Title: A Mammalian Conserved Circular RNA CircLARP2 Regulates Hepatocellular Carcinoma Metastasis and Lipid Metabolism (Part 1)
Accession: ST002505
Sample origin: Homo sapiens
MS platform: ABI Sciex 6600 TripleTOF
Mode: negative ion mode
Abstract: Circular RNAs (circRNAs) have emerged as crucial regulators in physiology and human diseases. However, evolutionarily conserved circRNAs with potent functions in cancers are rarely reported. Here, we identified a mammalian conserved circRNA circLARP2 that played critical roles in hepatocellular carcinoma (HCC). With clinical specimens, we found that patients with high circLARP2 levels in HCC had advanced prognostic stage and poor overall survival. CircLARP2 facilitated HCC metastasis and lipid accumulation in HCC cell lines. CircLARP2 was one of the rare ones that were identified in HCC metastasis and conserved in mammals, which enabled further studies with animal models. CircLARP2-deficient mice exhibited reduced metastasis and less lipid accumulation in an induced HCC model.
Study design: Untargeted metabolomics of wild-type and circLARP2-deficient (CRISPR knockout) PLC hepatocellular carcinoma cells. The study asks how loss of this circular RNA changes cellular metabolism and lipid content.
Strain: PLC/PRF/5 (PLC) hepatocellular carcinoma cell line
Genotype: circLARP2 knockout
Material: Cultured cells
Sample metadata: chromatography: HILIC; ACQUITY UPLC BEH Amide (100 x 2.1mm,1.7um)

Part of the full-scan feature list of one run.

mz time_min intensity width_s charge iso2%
820.5535 8.80 4.9e5 8 - -
756.5211 8.80 2.0e5 7 1 -
1297.7691 8.80 1.7e5 8 1 -
1007.5116 8.80 1.2e5 5 - -
1604.0915 8.80 1.1e5 19 - -
1001.4975 8.80 1.0e5 6 - -
1641.0909 8.80 9.7e4 4 - -
953.5410 8.82 7.4e5 13 1 -
915.5277 8.82 2.8e5 11 1 -
880.5357 8.82 1.4e5 7 1 -
1015.5106 8.82 1.4e5 9 - -
1589.0685 8.82 1.2e5 11 1 -
879.5854 8.82 1.2e5 6 - -
843.5418 8.84 4.6e5 7 1 -
1245.6733 8.84 2.2e5 7 1 -
965.5415 8.84 1.8e5 8 1 -
1021.5285 8.84 1.6e5 10 1 -
1239.6562 8.84 1.4e5 5 - -
718.5490 8.84 1.3e5 6 - -
753.5353 8.84 1.1e5 10 - -
1177.6869 8.86 8.7e5 7 1 24
819.5408 8.86 2.0e5 14 - -
823.5479 8.86 1.9e5 9 - -
818.5362 8.86 1.7e5 14 - -
926.5945 8.86 1.2e5 9 - -
311.1696 8.86 1.1e5 19 - -
1099.6706 8.87 2.8e5 7 1 46
1450.8076 8.87 2.8e5 7 1 -
1131.6796 8.87 1.6e5 7 1 -
766.5048 8.87 1.5e5 10 - -
796.5725 8.87 1.4e5 5 - -
478.4285 8.87 1.3e5 7 - -
1491.0691 8.87 1.0e5 5 - -
860.6408 8.87 1.0e5 11 - -
780.4829 8.89 4.1e5 8 1 -
706.4838 8.89 4.0e5 7 1 -
524.4703 8.89 2.7e5 6 1 -
992.5101 8.89 1.1e5 12 - -
452.4125 8.89 1.0e5 5 - -
1408.8346 8.89 9.9e4 11 - -
